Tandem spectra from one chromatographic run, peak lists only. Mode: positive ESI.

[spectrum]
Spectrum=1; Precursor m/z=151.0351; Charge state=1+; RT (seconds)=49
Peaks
147.031; 31
146.030; 5
129.020; 100
128.019; 19
124.015; 13
123.014; 5
119.036; 29
118.035; 8
111.010; 5
106.004; 36
105.004; 16
101.025; 51
100.025; 16
87.994; 11
86.993; 4
83.015; 6

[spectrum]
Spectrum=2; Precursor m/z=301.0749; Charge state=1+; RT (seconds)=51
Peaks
301.075; 100
274.082; 1
253.195; 1
250.915; 2
232.907; 2
164.920; 21
159.057; 1
96.922; 1
90.977; 1

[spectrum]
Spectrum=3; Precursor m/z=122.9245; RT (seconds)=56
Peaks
122.925; 21
118.035; 36
105.004; 5
100.025; 100
95.050; 4
94.930; 18
82.014; 16

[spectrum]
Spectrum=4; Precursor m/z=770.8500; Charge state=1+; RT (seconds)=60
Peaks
430.913; 14
362.926; 30
294.939; 5
226.951; 100
158.964; 67
90.977; 92

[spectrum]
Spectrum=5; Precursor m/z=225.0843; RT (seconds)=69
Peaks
225.084; 71
207.074; 6
179.081; 5
165.064; 8
137.071; 17
135.003; 26
116.993; 54
112.037; 25
104.993; 100

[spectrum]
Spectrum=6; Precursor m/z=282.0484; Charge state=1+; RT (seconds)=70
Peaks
166.086; 5
141.072; 72
140.068; 100
120.966; 6
75.100; 7
74.097; 14

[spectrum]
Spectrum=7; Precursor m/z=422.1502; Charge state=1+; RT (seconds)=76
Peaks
214.079; 22
213.078; 13
212.074; 100
211.083; 15
210.080; 32
88.076; 5

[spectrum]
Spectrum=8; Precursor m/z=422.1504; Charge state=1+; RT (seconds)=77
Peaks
214.079; 22
213.078; 13
212.074; 100
211.083; 17
210.079; 32
88.076; 5

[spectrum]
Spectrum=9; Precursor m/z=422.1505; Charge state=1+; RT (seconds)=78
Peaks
214.079; 21
213.078; 13
212.075; 100
211.083; 16
210.080; 31
88.076; 5

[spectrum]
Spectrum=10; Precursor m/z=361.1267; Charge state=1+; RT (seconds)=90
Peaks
226.074; 9
212.074; 12
210.079; 100
153.041; 4
152.057; 89
136.062; 10

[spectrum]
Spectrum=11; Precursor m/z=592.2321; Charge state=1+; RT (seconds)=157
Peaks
331.120; 13
330.116; 8
286.176; 31
286.109; 84
285.105; 100
268.098; 9
267.094; 12
224.109; 4
223.105; 7
197.128; 7
187.108; 35
170.042; 6
169.133; 5
168.083; 4
167.079; 14
138.054; 9
72.081; 5
70.066; 27

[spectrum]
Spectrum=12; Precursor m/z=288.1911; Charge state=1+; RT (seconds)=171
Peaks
229.118; 6
200.148; 21
199.144; 7
190.127; 6
189.124; 4
172.153; 47
171.149; 24
88.076; 6
86.097; 6
84.082; 4
73.085; 44
72.081; 100
71.050; 9
70.066; 9

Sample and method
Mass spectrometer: Q Exactive
Preparation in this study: Agar plate cultures extracted with ethyl acetate, dried, redissolved in methanol; Vanquish UHPLC, C18 column, water/acetonitrile with formic acid gradient, Q Exactive Orbitrap, mixed polarity mode.
Study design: Streptomyces sp. 11-1-2, a potato scab pathogen, was cultured on two nutrient-rich agar media to profile its specialized metabolites, including the phytotoxins nigericin and geldanamycin. Extracts from strain cultures were compared with medium-only controls.
Medium: modified maltose-yeast extract-malt extract agar
Run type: medium control
Title: Metabolomics of plant pathogen Streptomyces sp. 11-1-2
Accession: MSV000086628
